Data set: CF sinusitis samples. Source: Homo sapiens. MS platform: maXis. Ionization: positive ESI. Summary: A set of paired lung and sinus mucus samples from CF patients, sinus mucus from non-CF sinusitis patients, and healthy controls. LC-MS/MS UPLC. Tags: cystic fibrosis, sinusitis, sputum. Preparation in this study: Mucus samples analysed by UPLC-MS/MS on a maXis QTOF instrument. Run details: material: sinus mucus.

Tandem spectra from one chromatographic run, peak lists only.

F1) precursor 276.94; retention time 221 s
ProductMz,rel_int
99.99,18
101.95,14
109.10,14
116.93,24
117.07,15
119.09,16
121.02,14
121.08,18
124.99,15
134.94,100
136.94,16
152.95,16
154.96,15
177.90,15
193.91,19
194.91,15
195.92,20
198.93,15
198.96,17
201.96,23
202.94,19
203.91,18
204.95,20
212.92,21
216.94,28
221.06,20
221.93,21
222.43,18
222.99,15
229.16,17
230.93,20
233.92,23
236.95,15
243.91,16
252.92,20
263.95,15

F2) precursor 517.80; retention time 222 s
ProductMz,rel_int
102.05,32
103.06,28
120.08,46
129.10,28
173.13,100
196.91,28
201.09,47
201.12,54
235.18,32
241.15,27
253.16,28
269.14,29
287.17,33
305.09,28
329.48,31
334.73,27
349.18,28
374.97,35
378.65,32
394.75,36
406.36,30
408.29,29
413.95,38
422.24,28
423.85,28
425.00,32
427.86,28
430.25,30
433.85,27
450.25,31
450.80,33
456.80,30
458.36,29
470.30,28
489.33,33
507.52,31

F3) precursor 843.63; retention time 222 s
ProductMz,rel_int
185.09,16
196.07,11
286.17,18
309.15,15
368.89,23
452.49,22
540.93,9
574.29,14
589.79,24
611.27,21
619.75,22
644.00,9
674.67,8
676.35,10
679.19,18
699.26,18
705.92,18
708.75,23
709.19,18
715.05,20
715.70,6
723.41,19
724.31,14
730.72,16
743.67,6
744.40,18
782.80,13
790.03,6
805.32,4
841.34,11
843.37,27
843.64,100
843.88,20

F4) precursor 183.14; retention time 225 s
ProductMz,rel_int
88.95,30
97.96,92
101.95,41
104.01,24
106.96,100
111.96,27
115.97,54
116.93,30
116.97,25
118.94,28
120.94,33
120.96,23
121.03,27
122.95,31
124.98,85
125.97,32
131.96,22
133.98,56
134.03,26
134.48,25
136.96,23
139.96,26
140.96,67
142.90,22
142.99,91
143.48,25
143.99,23
150.95,25
152.96,27
154.96,25
156.96,24
158.97,35
170.96,30
174.97,24
176.98,38
178.99,23

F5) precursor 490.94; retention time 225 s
ProductMz,rel_int
120.08,100
181.10,45
189.04,50
223.63,51
254.21,60
282.15,56
289.89,54
292.89,44
297.17,52
302.18,50
311.84,47
315.61,53
320.67,44
325.18,81
330.92,44
334.90,44
334.93,44
338.37,51
338.81,56
352.88,45
366.19,63
384.22,63
388.87,47
390.81,44
391.12,53
399.65,45
400.19,48
408.20,47
416.35,53
419.35,48
423.05,54
429.79,47
429.86,53
446.26,97
447.26,71
476.05,53

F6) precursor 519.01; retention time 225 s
ProductMz,rel_int
170.97,35
185.16,35
196.96,36
201.12,35
217.14,43
235.16,35
279.18,40
356.81,40
363.70,43
368.87,37
376.49,40
384.80,41
394.84,46
395.49,78
396.50,39
406.83,36
410.44,41
418.83,43
421.39,35
424.47,46
439.84,38
442.49,80
447.20,41
447.94,36
451.50,41
453.83,40
459.33,36
464.13,38
476.25,36
480.48,40
480.97,38
495.95,36
498.63,43
507.49,100
511.31,40
516.26,35

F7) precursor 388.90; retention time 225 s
ProductMz,rel_int
111.05,42
121.03,44
144.08,42
149.03,100
185.01,61
191.07,45
230.93,44
244.97,52
245.38,52
245.87,45
264.87,42
271.91,45
274.86,64
274.90,42
275.86,49
276.14,54
277.00,55
280.84,50
281.95,45
282.19,43
287.41,48
292.00,42
292.90,67
297.91,42
308.94,50
314.86,52
317.82,45
319.86,53
329.88,44
332.39,56
334.85,48
337.88,49
338.36,52
355.15,44
365.64,47
370.89,44

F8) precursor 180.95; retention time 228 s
ProductMz,rel_int
94.99,37
97.97,69
100.95,36
101.95,88
104.01,42
112.94,60
116.93,36
118.94,29
122.95,100
130.76,5
134.89,12
134.95,50
136.37,13
136.99,28
138.97,34
139.01,34
140.96,86
150.96,46
152.95,41
156.90,29
156.97,40
157.46,57
157.96,33
158.85,16
158.97,89
159.13,10
168.93,24
176.98,40
179.08,7

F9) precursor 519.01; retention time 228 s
ProductMz,rel_int
110.07,23
175.11,31
181.06,23
195.07,27
214.14,24
245.96,25
253.15,23
270.18,23
320.89,37
363.37,23
376.81,27
395.99,27
396.86,24
404.48,23
420.85,28
424.47,25
429.85,27
436.74,26
444.05,25
446.85,30
451.49,35
454.22,31
459.59,25
480.48,23
498.50,26
498.65,29
498.82,25
499.01,26
499.15,25
507.50,37
509.77,28
516.29,100
516.50,23
516.79,72
517.29,48
519.33,23

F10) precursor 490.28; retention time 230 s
ProductMz,rel_int
118.09,34
130.11,26
159.08,37
159.12,27
173.13,100
174.13,24
184.10,25
187.11,36
205.12,73
223.10,24
227.08,25
251.12,28
284.14,27
288.92,28
317.68,25
318.66,24
329.89,30
335.85,25
350.86,25
366.88,27
368.89,25
375.21,28
396.53,25
398.88,24
403.48,26
418.84,24
420.49,26
421.31,28
428.84,44
432.30,27
433.15,27
441.86,29
449.83,29
450.85,27
451.25,26
470.27,28

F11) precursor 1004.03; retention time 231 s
ProductMz,rel_int
106.14,13
138.05,37
204.09,22
226.13,47
226.15,18
229.17,42
274.09,45
279.64,46
354.18,32
366.14,34
467.22,25
486.30,27
500.22,49
514.16,19
530.17,28
555.26,40
610.29,23
737.43,47
784.21,33
798.20,33
808.64,25
847.97,10
878.67,35
887.66,11
889.58,34
929.19,40
944.00,100
944.10,26
944.99,25
945.06,28
945.97,28
947.06,16
947.31,16
952.62,40
973.30,12
1001.85,41

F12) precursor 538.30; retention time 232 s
ProductMz,rel_int
133.09,7
144.08,12
144.58,7
155.09,11
166.09,15
174.13,7
177.11,7
188.10,11
203.62,10
210.62,9
226.16,9
228.06,7
254.15,7
371.85,8
375.17,9
386.49,8
391.40,9
415.50,8
422.87,10
434.80,8
434.90,12
451.50,7
453.97,8
454.87,7
459.86,8
470.30,11
480.49,19
488.33,9
490.84,8
498.49,8
505.99,7
507.50,14
516.63,9
535.78,15
538.06,10
538.30,100

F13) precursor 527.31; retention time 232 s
ProductMz,rel_int
120.08,50
128.01,36
133.09,79
133.59,40
134.09,52
144.08,100
144.58,41
177.12,91
178.12,38
180.07,41
188.11,42
205.44,40
210.12,56
221.13,49
235.18,59
236.18,38
291.21,37
329.47,52
360.20,43
381.52,41
386.47,39
398.77,41
398.84,36
406.98,47
421.38,51
423.55,47
424.85,40
428.86,46
441.14,38
450.87,38
454.84,41
458.33,46
474.78,41
481.85,41
504.22,37
507.49,40

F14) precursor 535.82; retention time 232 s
ProductMz,rel_int
111.07,30
133.04,30
133.08,27
136.07,22
144.07,22
166.09,50
177.11,26
188.10,100
189.11,25
211.12,25
238.14,25
272.16,22
287.70,22
291.21,26
341.18,43
347.16,27
355.19,22
355.23,33
381.86,38
387.86,26
392.32,24
398.86,27
408.02,27
409.49,24
421.85,55
423.90,21
437.50,35
438.82,29
439.86,29
445.41,23
455.02,30
474.81,23
501.26,24
502.03,25
509.80,24
535.79,43

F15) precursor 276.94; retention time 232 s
ProductMz,rel_int
85.96,51
99.99,47
104.01,42
120.03,41
126.10,50
132.08,40
134.94,100
141.52,39
147.98,40
152.95,41
160.99,62
162.94,38
178.99,40
187.41,44
192.99,56
195.44,57
195.91,51
199.96,68
201.95,46
204.92,63
210.95,42
217.45,58
221.93,41
221.98,50
222.93,49
224.91,44
226.91,53
229.99,43
230.93,48
232.44,51
232.47,46
234.95,71
239.94,41
250.94,46
251.09,41
259.40,40

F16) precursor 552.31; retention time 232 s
ProductMz,rel_int
115.96,37
129.10,41
133.09,63
157.08,37
167.05,49
173.13,59
177.11,67
201.11,37
232.13,43
232.63,43
287.15,46
298.13,38
316.18,38
343.19,38
343.69,40
364.35,43
416.33,39
432.54,54
448.57,41
451.49,43
451.76,49
453.81,41
464.72,44
465.25,44
474.82,62
480.48,84
493.81,42
498.51,40
507.50,38
510.00,78
512.94,41
519.00,100
519.19,39
527.50,45
529.01,39
550.32,45

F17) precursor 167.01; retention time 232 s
ProductMz,rel_int
47.85,5
90.95,46
97.96,100
120.08,15
121.03,47
124.97,54
133.00,37
133.98,43
135.98,50
136.94,42
142.99,61
152.95,43
164.96,47

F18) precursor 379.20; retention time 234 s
ProductMz,rel_int
144.01,41
145.73,43
188.10,43
188.93,43
227.60,61
252.45,36
262.12,36
270.88,40
273.89,38
276.89,60
278.38,39
278.90,36
289.88,44
292.90,38
294.91,100
296.90,54
300.41,49
308.91,38
309.40,45
312.91,76
317.00,38
318.88,51
319.14,43
325.87,40
327.88,37
330.92,41
331.91,36
334.38,36
336.88,74
344.36,47
345.89,43
358.89,56
367.71,40
375.88,39
379.20,71
379.54,37

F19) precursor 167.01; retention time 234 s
ProductMz,rel_int
97.96,38
99.44,21
106.91,46
107.96,100
108.03,47
116.93,35
116.97,40
130.18,38
134.94,47
135.97,36
136.90,36
140.95,35
145.46,33
152.95,44
153.97,44
155.98,34
164.46,45

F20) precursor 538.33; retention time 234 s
ProductMz,rel_int
95.07,49
110.07,47
124.08,48
131.07,45
133.09,49
136.97,43
177.62,55
277.64,57
310.64,43
311.68,49
381.82,52
382.96,48
386.49,50
386.98,46
396.86,48
411.39,40
414.19,54
415.92,39
421.51,47
424.47,56
426.85,41
442.50,52
450.81,44
451.50,77
456.78,64
460.85,39
464.83,40
473.34,57
480.49,52
487.72,42
498.50,97
499.00,57
507.51,100
530.80,40
531.82,43
538.30,82

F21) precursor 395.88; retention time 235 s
ProductMz,rel_int
110.07,31
133.08,29
154.06,33
165.09,56
188.10,30
204.07,31
211.98,31
239.94,35
260.45,30
274.89,29
284.40,27
287.16,27
289.88,26
292.87,32
292.90,31
294.90,46
298.89,29
301.21,50
303.11,30
312.92,27
327.72,29
329.89,52
330.52,35
339.90,36
341.06,31
344.86,31
345.40,26
348.87,28
349.87,35
352.88,26
354.91,55
355.87,31
368.07,27
393.88,100
394.21,50
395.88,65

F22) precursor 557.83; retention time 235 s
ProductMz,rel_int
124.08,39
133.09,73
134.09,40
144.08,40
146.09,44
146.59,40
155.10,39
168.10,41
175.10,34
177.11,62
187.14,35
188.10,42
199.12,100
230.15,47
232.13,46
235.11,47
289.92,36
310.17,48
326.93,34
339.86,44
368.18,35
400.87,38
400.97,35
411.38,40
418.81,38
430.00,44
433.83,36
446.11,34
446.27,42
452.49,43
462.31,37
488.84,38
490.31,41
494.58,43
508.29,42
528.81,41

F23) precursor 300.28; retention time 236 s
ProductMz,rel_int
95.08,27
139.05,29
140.14,100
171.13,23
184.45,25
184.95,30
194.91,28
198.97,28
203.91,32
207.67,70
209.15,27
212.93,22
213.46,30
213.92,24
215.89,22
220.90,28
222.89,28
222.93,31
227.68,27
230.93,32
232.94,25
234.08,26
235.16,46
236.95,31
245.40,24
251.43,22
252.92,27
255.12,23
258.47,25
263.73,29
264.25,26
267.45,25
269.93,26
274.19,24
276.97,31
278.42,35

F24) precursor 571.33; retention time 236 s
ProductMz,rel_int
131.07,27
133.09,36
135.11,29
144.08,39
166.09,100
178.05,27
203.07,32
207.64,28
210.11,37
231.11,34
232.63,39
244.14,29
283.18,26
287.14,34
329.94,29
396.85,26
417.83,33
440.56,41
442.47,38
447.80,32
456.25,34
456.80,28
458.84,31
468.84,27
476.35,34
480.99,31
482.82,32
484.79,27
489.23,38
491.32,31
507.81,65
510.73,51
511.75,38
537.01,35
542.20,27
564.84,27

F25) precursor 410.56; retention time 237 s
ProductMz,rel_int
99.04,23
102.07,21
124.08,24
133.09,24
144.08,26
174.08,22
182.42,26
214.92,28
221.14,30
272.91,24
274.90,32
292.90,30
300.87,24
301.88,22
319.88,26
319.92,22
322.90,30
332.86,32
334.86,30
336.89,29
340.90,22
344.40,23
348.44,28
352.88,79
353.86,22
354.37,28
359.87,22
365.86,23
370.89,100
388.90,84
389.89,31
394.20,25
408.55,89
408.88,45
410.56,68
410.88,28

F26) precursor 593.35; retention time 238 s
ProductMz,rel_int
117.09,15
133.09,66
144.08,94
145.08,19
150.78,21
155.10,18
159.10,16
166.09,100
177.11,29
179.10,21
188.10,22
188.62,20
199.12,20
210.12,27
226.96,18
229.65,17
232.13,43
253.64,18
268.17,16
276.16,16
302.65,17
302.69,20
304.18,15
309.19,17
327.19,15
331.17,17
353.21,20
449.55,17
458.02,16
480.79,16
487.98,15
517.82,18
554.16,15
560.79,16
579.48,29
593.25,15

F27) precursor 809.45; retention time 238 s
ProductMz,rel_int
101.07,16
186.08,39
216.10,54
218.08,52
226.11,49
234.11,100
270.14,42
272.61,17
300.17,44
310.16,47
430.23,51
508.77,39
521.83,36
550.22,22
565.33,30
588.80,52
624.30,48
634.78,56
644.03,40
647.71,28
649.36,54
652.04,67
656.79,37
673.74,55
681.79,19
683.35,39
683.72,55
692.22,47
695.33,33
696.70,19
697.43,58
701.31,22
701.36,55
734.66,26
749.73,30
750.40,36

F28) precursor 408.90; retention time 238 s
ProductMz,rel_int
124.59,29
131.07,27
133.09,100
144.08,66
166.59,34
199.10,26
210.11,34
221.14,45
241.95,35
271.93,26
274.90,30
284.91,32
287.15,48
288.93,32
290.89,30
297.88,61
301.88,31
318.38,27
319.50,28
320.90,26
323.23,56
323.89,28
325.90,31
327.89,36
329.40,28
337.87,32
352.88,83
353.81,30
368.36,29
368.89,27
369.39,29
370.88,71
388.89,66
393.20,33
408.55,51
408.88,34

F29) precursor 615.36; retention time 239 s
ProductMz,rel_int
131.08,15
133.09,97
134.09,37
144.08,83
144.58,15
145.08,17
155.10,25
166.09,41
166.59,22
173.13,14
177.11,28
183.11,15
188.11,100
188.61,28
199.12,16
210.12,55
211.12,15
221.14,25
223.13,16
232.13,69
243.14,17
283.18,14
287.13,14
296.20,14
298.16,16
298.67,26
309.19,16
331.17,14
473.24,15
481.28,15
484.31,17
494.09,17
511.80,15
550.26,20
602.26,17
612.31,14

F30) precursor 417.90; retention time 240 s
ProductMz,rel_int
102.07,35
121.03,36
122.39,34
124.08,37
130.10,30
131.07,28
133.08,100
144.08,38
144.57,35
149.03,58
177.11,53
196.09,37
210.11,30
210.61,28
230.93,32
272.89,29
303.59,31
317.42,28
320.41,32
333.36,28
336.49,33
336.88,35
338.91,28
344.12,42
348.14,34
356.93,29
357.86,33
357.92,34
361.89,32
364.39,33
364.86,30
366.85,43
368.16,32
381.89,35
392.87,32
399.41,29

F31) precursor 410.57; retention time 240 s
ProductMz,rel_int
102.07,29
102.57,28
124.08,29
144.58,26
155.60,26
166.08,30
177.11,29
214.92,33
219.12,39
226.06,25
227.64,27
274.89,25
301.89,24
309.87,31
311.89,30
312.39,33
313.42,28
316.85,27
325.58,32
328.89,29
334.86,70
341.06,25
345.88,29
350.40,28
351.87,27
352.88,34
358.35,25
358.84,25
363.05,32
368.88,44
370.88,100
371.87,36
380.85,33
388.90,59
406.93,32
408.88,26

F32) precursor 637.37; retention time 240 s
ProductMz,rel_int
118.10,16
133.09,100
135.10,15
144.08,78
144.58,43
146.10,19
161.12,16
166.09,52
177.12,50
188.11,86
188.60,17
199.12,17
210.12,51
221.14,63
230.67,18
232.13,48
237.13,15
243.13,16
254.14,18
254.65,16
265.17,16
276.15,64
299.17,17
309.19,19
348.20,15
353.22,16
375.20,15
463.24,17
481.26,17
493.21,17
525.98,20
544.44,16
549.32,18
618.87,15
634.33,15
634.82,18

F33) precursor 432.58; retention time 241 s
ProductMz,rel_int
102.07,34
122.73,46
124.08,52
124.58,36
128.39,35
133.09,93
137.06,37
143.07,40
144.08,100
152.06,36
160.41,49
174.07,31
177.11,56
188.10,36
189.05,40
189.11,34
196.58,31
200.14,31
202.13,36
210.12,36
212.92,31
218.10,69
240.11,44
245.90,36
254.14,38
269.86,38
273.93,36
291.40,47
305.15,36
312.92,46
330.93,31
350.68,39
361.81,39
397.71,39
419.22,32
432.57,33

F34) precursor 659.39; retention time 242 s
ProductMz,rel_int
124.08,17
132.10,18
133.09,100
144.08,77
155.10,20
166.09,60
166.59,25
171.12,16
177.11,45
187.10,18
188.10,67
199.13,17
199.62,16
210.11,33
210.62,31
211.13,18
221.14,36
222.15,15
232.13,35
245.64,18
254.14,30
265.16,23
265.67,16
276.16,58
283.18,18
298.19,19
353.22,35
393.22,20
419.83,16
437.24,16
494.81,19
494.86,17
513.91,19
537.27,16
567.30,26
614.72,20

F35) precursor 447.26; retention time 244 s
ProductMz,rel_int
102.07,37
124.08,38
124.59,17
131.07,21
133.09,100
135.11,16
142.09,18
144.08,18
155.10,18
175.10,17
177.11,33
188.10,25
192.99,18
213.15,16
232.63,21
271.92,20
292.16,19
324.90,16
329.90,23
331.67,15
339.16,17
343.89,18
349.92,15
353.48,17
357.12,15
357.86,21
358.38,16
362.94,19
383.03,16
385.36,17
389.85,15
396.22,16
400.83,15
406.37,17
416.35,16
447.57,19

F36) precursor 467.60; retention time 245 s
ProductMz,rel_int
102.07,30
102.57,17
122.06,31
122.39,20
124.08,71
128.39,17
131.07,18
133.09,100
144.08,99
144.40,22
144.58,18
145.74,18
146.09,32
146.60,20
155.10,43
166.09,42
177.11,80
188.10,18
188.61,18
190.13,20
190.62,17
199.63,23
208.13,17
221.15,24
254.14,17
263.06,20
341.08,18
347.19,17
369.83,19
370.88,30
382.43,17
388.89,19
400.79,17
419.24,18
437.23,24
467.58,17

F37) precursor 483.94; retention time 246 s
ProductMz,rel_int
102.07,26
102.30,7
120.08,8
122.06,6
124.08,34
124.59,6
131.07,10
133.09,66
134.09,9
140.41,6
144.08,73
146.09,23
155.10,10
163.76,6
166.09,21
167.10,6
177.11,48
178.44,8
188.10,16
219.12,12
221.14,17
243.12,8
254.14,13
294.89,13
309.19,7
312.91,9
331.17,8
353.22,7
393.22,7
394.22,7
426.81,6
468.51,6
481.93,42
482.26,32
483.93,100
484.27,81

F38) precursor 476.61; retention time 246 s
ProductMz,rel_int
102.07,51
102.57,7
111.07,8
124.08,33
124.58,7
133.09,100
133.59,7
134.09,11
144.08,16
144.58,12
146.09,37
146.40,8
146.60,14
149.01,8
155.10,20
155.61,8
166.41,7
166.59,8
167.10,9
168.11,9
175.10,14
177.12,29
178.12,14
188.10,7
199.11,7
206.64,8
241.44,8
245.17,8
249.12,9
266.17,11
320.88,7
359.19,10
369.84,15
417.87,7
440.58,8
476.32,7

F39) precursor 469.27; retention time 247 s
ProductMz,rel_int
117.09,29
124.08,25
133.09,100
140.75,34
144.08,28
146.10,41
197.13,28
206.44,27
221.14,29
265.13,29
265.17,26
334.86,45
340.81,26
352.87,44
353.87,26
354.82,33
356.87,33
360.88,27
366.87,33
370.88,61
372.87,29
374.82,27
382.87,26
388.90,41
394.84,33
398.36,29
402.08,27
402.55,30
403.39,31
404.85,28
426.83,27
434.24,29
451.24,25
469.26,28
469.34,25
469.59,66

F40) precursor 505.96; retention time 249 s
ProductMz,rel_int
102.07,30
120.08,11
122.39,6
124.08,22
132.07,6
133.09,100
133.59,6
134.09,11
144.08,16
146.09,34
147.12,7
155.10,26
164.10,6
166.09,13
166.59,10
168.11,10
175.09,6
177.11,34
177.62,6
178.11,6
186.12,6
188.10,6
188.61,6
199.13,6
201.11,5
221.14,10
232.13,10
232.63,6
266.17,6
276.16,11
351.88,6
388.90,8
401.52,6
449.74,6
456.85,6
469.84,6
